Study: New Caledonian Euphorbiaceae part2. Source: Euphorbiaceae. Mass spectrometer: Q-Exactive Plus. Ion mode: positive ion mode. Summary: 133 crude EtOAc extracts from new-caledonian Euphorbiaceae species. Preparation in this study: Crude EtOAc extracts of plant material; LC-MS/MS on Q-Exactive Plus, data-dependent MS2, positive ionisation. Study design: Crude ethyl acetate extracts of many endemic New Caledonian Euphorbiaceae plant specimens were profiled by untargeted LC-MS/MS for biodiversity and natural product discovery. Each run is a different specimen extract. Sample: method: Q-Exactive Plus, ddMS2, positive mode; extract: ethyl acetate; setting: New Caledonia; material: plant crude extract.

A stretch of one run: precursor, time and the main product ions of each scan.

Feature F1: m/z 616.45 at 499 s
331.173 3
332.176 1
616.448 100

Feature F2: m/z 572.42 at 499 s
287.146 4
572.421 100

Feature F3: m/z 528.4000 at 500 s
243.120 3
528.395 100

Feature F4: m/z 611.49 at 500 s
57.070 4
64.055 2
67.055 1
69.070 1
71.086 3
81.070 2
83.086 1
85.102 2
89.060 17
93.070 1
95.086 2
97.101 1
109.101 1
133.086 5
311.294 100
312.298 41
313.300 3

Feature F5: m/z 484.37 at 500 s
63.999 3
199.094 2
484.369 100

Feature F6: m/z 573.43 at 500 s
81.070 1
287.146 1
288.150 1
573.429 100

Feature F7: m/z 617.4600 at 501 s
69.071 1
81.070 2
93.070 1
95.086 1
105.070 1
107.086 1
109.101 1
119.086 1
121.102 2
133.101 1
135.117 1
145.101 1
173.133 1
331.172 1
617.458 100

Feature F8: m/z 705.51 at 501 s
81.070 1
705.511 100

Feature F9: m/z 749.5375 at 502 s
81.070 1
93.070 1
95.086 1
107.086 1
121.102 1
133.101 1
749.535 100

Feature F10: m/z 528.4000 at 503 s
89.060 1
243.120 3
528.395 100

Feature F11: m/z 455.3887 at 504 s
55.055 14
67.055 15
69.071 34
81.070 41
83.086 19
93.070 20
95.086 77
97.102 17
105.070 17
107.086 46
109.102 100
115.076 9
119.086 22
121.102 50
123.081 26
123.117 38
133.101 28
135.081 10
135.117 39
137.133 11
145.101 11
147.117 28
149.133 25
159.116 13
161.133 24
163.148 12
173.133 10
175.148 15
177.164 10
187.148 11
189.164 19
201.164 11
203.180 15
217.159 18
217.195 10
423.287 10

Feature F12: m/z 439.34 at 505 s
55.055 3
57.070 5
67.055 4
69.070 8
71.086 3
81.070 15
83.086 5
89.060 6
93.070 8
95.086 30
97.101 4
105.070 3
107.086 13
109.101 34
111.117 4
119.086 6
121.101 28
123.117 13
133.101 7
135.117 10
137.132 7
145.101 4
147.117 7
149.133 9
159.116 5
161.132 6
163.148 7
173.132 4
175.148 5
187.148 5
201.164 4
203.143 3
215.143 5
215.179 4
233.154 10
439.340 100

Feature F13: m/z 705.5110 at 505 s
81.070 1
107.086 1
109.102 1
705.511 100

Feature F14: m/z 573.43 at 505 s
55.055 1
81.070 1
93.070 1
95.086 2
107.086 1
109.102 1
121.101 1
123.117 1
133.101 1
573.432 100

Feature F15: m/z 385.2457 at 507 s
57.071 4
71.086 4
77.017 2
81.070 1
95.086 2
102.012 39
109.101 1
111.081 1
118.973 6
121.101 1
135.117 1
160.995 79
161.996 2
231.098 2
273.120 100
274.123 8
385.244 30

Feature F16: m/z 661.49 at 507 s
81.070 1
95.086 1
105.070 1
107.086 1
109.102 1
121.102 1
349.199 1
661.485 100

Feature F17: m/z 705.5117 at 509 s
69.071 1
81.070 1
89.060 1
95.086 1
109.102 1
119.086 1
121.102 1
145.101 1
705.511 100

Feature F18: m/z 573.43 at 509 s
65.940 1
69.070 1
81.070 1
95.086 2
107.086 1
109.102 1
119.086 1
121.101 1
135.117 1
573.433 100

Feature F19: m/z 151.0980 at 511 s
56.050 4
58.066 2
59.061 2
67.030 6
68.050 16
69.045 14
70.066 4
81.045 4
81.070 2
82.066 7
83.061 10
84.056 6
85.077 2
93.045 4
93.070 3
94.065 3
95.061 5
95.086 4
96.081 2
97.076 6
107.060 4
108.056 2
109.065 3
109.076 18
110.072 50
111.056 2
111.079 64
112.083 3
122.071 5
123.082 3
123.092 3
124.087 16
133.101 2
134.071 11
135.092 4
151.098 100

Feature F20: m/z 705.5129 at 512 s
69.070 1
81.070 2
85.076 1
89.060 1
93.070 1
95.086 1
107.086 1
109.102 1
705.511 100

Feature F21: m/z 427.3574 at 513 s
55.055 24
57.071 13
67.055 2
69.070 41
71.086 9
81.070 17
83.086 100
84.089 4
93.070 4
95.086 7
97.102 12
105.070 2
107.086 6
109.101 6
119.085 3
121.101 4
123.117 3
125.060 2
133.101 3
135.117 3
137.133 2
145.101 2
147.117 4
149.132 3
157.101 3
159.117 4
161.133 2
171.117 2
173.133 2
175.111 4
199.149 2
253.194 3
269.190 2
271.206 3
409.346 7
427.356 12

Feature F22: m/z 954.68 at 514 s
81.071 1
954.678 100

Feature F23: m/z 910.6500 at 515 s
81.070 1
910.651 100

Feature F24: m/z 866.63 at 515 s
865.622 100
866.626 98

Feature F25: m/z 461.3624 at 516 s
55.055 18
57.071 69
67.055 10
69.070 51
71.086 61
81.070 73
83.086 37
85.102 27
89.060 13
93.070 16
95.086 55
97.102 29
99.045 14
107.086 13
109.102 36
111.044 10
111.117 18
121.101 14
123.117 15
127.039 27
135.117 8
137.060 84
145.101 11
149.132 8
151.075 20
159.117 28
163.075 11
173.096 57
177.090 15
187.112 53
191.106 16
205.122 30
311.294 100
312.298 12
383.330 17
397.348 9

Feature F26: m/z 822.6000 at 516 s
821.595 100
822.599 100

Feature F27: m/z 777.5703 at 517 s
81.070 1
95.086 1
107.086 1
121.102 1
151.076 1
191.107 1
777.570 100

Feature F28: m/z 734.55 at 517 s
733.543 100
734.547 80

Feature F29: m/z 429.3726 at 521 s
57.071 38
64.015 23
69.070 47
71.086 42
81.070 100
83.086 23
85.102 30
93.070 20
95.086 84
97.101 28
107.086 33
109.101 44
111.117 19
119.086 13
121.101 25
123.117 24
133.101 20
135.117 26
137.132 15
145.101 23
147.117 18
149.096 15
149.132 15
157.101 31
159.117 37
163.111 17
163.148 13
165.091 20
173.133 16
175.112 55
177.127 13
253.195 16
311.295 24
393.352 25
411.362 47
429.372 74

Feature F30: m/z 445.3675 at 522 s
55.055 27
57.071 61
67.055 11
69.071 89
71.086 51
79.055 10
81.070 54
83.086 71
85.102 26
93.070 31
95.086 58
97.065 8
97.102 50
107.086 35
109.102 37
111.081 13
111.117 26
119.086 10
121.101 26
123.081 9
123.117 18
135.117 19
137.060 18
139.075 100
140.079 8
149.097 9
149.132 19
151.076 23
163.148 18
165.055 29
165.091 46
175.112 12
177.091 11
189.128 9
203.107 16
307.300 8
